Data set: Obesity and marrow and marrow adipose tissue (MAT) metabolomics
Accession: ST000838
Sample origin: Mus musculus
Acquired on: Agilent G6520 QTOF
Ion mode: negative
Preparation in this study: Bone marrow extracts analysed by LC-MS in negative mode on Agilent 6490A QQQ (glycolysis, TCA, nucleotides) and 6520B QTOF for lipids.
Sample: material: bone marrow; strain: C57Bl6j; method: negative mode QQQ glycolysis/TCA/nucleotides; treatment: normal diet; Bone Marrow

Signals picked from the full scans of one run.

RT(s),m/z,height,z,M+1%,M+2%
121,680.579,2.1e4,1,47,-
121,864.580,1.9e4,1,58,64
121,844.603,1.8e4,1,54,-
121,616.476,1.8e4,1,41,19
121,698.557,1.7e4,-,-,-
121,802.593,1.6e4,1,49,104
121,415.308,1.4e4,1,27,-
121,644.602,1.4e4,1,47,-
121,790.557,1.2e4,1,50,-
121,778.580,1.2e4,1,54,-
121,413.291,1.1e4,1,25,-
121,600.515,9.6e3,1,44,47
121,391.261,9.4e3,1,31,-
121,336.329,8.2e3,1,30,-
121,429.375,8.2e3,1,31,-
121,764.549,7.5e3,1,48,-
121,734.539,7.4e3,1,57,59
121,788.543,7.0e3,-,-,-
121,417.322,6.4e3,1,32,-
121,738.536,6.3e3,-,-,-
121,239.063,6.2e3,1,27,-
121,706.638,6.1e3,1,52,-
121,742.550,5.9e3,1,48,-
121,227.203,5.8e3,-,-,-
121,814.558,5.8e3,1,52,-
121,564.539,5.6e3,1,47,-
122,59.015,1.5e4,-,-,-
123,193.074,1.1e4,1,12,-
123,121.042,1.0e4,-,-,-
123,578.339,7.1e3,1,54,-
123,570.470,6.6e3,1,39,-
123,588.480,6.1e3,1,40,46
126,445.205,9.1e3,1,23,-
126,125.037,6.2e3,-,-,-
127,241.087,2.8e4,1,19,-
127,253.096,9.1e3,-,-,-
130,585.345,6.1e3,1,40,-
131,421.160,1.1e4,1,24,43
134,258.068,7.9e3,-,-,-
136,279.045,2.5e5,1,11,30
136,277.062,1.2e5,1,13,-
136,243.064,4.4e4,1,12,-
136,256.061,1.7e4,-,-,-
136,229.050,1.1e4,1,10,34
136,263.047,1.0e4,1,18,39
136,215.034,1.0e4,-,-,-
136,134.895,6.3e3,-,-,-
137,248.975,2.2e4,1,4,-
137,116.929,6.5e3,-,-,-
138,111.021,7.3e4,1,5,1
138,621.324,6.6e3,1,34,41
140,794.545,7.3e4,-,-,-
140,816.538,6.6e4,-,-,-
140,840.536,5.8e4,-,-,-
140,530.305,4.7e4,1,27,37
140,264.163,2.9e4,1,19,-
140,780.564,2.8e4,1,48,-
140,804.569,2.5e4,1,49,-
140,205.037,2.4e4,1,8,-
140,241.014,2.2e4,1,7,-
140,558.332,1.9e4,1,30,27
140,313.103,1.5e4,1,16,36
140,129.021,1.5e4,1,8,-
140,332.061,1.1e4,1,17,42
140,830.578,1.1e4,-,-,-
140,516.325,9.4e3,1,33,-
140,300.189,8.1e3,-,-,-
140,829.575,8.1e3,-,-,-
140,328.220,8.0e3,-,-,-
141,286.946,1.3e5,1,12,96
141,290.941,4.0e4,1,14,11
142,722.518,7.8e5,1,45,-
142,746.518,4.6e5,1,46,-
142,748.532,4.3e5,1,43,-
142,764.528,4.2e5,1,43,-
142,762.514,4.1e5,1,47,-
142,750.548,3.9e5,1,44,24
142,788.529,3.4e5,1,47,-
142,790.543,3.2e5,1,48,-
142,869.537,2.5e5,1,45,30
142,774.546,2.1e5,1,46,-
142,698.518,2.1e5,1,42,-
142,767.547,1.9e5,-,-,-
142,726.547,1.3e5,1,41,-
142,740.527,1.3e5,1,39,-
142,742.542,1.1e5,1,42,26
142,786.513,1.1e5,1,52,-
142,700.531,1.0e5,1,38,23
142,776.558,8.3e4,1,43,-
142,714.513,6.5e4,1,42,-
142,736.514,4.8e4,-,-,-
142,760.508,3.9e4,-,-,-
142,720.501,3.7e4,1,51,-
142,716.527,3.7e4,1,43,20
142,810.523,1.9e4,1,55,74
142,754.556,1.7e4,1,37,37
142,836.532,1.3e4,1,63,-
142,826.578,1.1e4,1,42,-
142,838.542,1.1e4,-,-,-
142,803.581,9.3e3,-,-,-
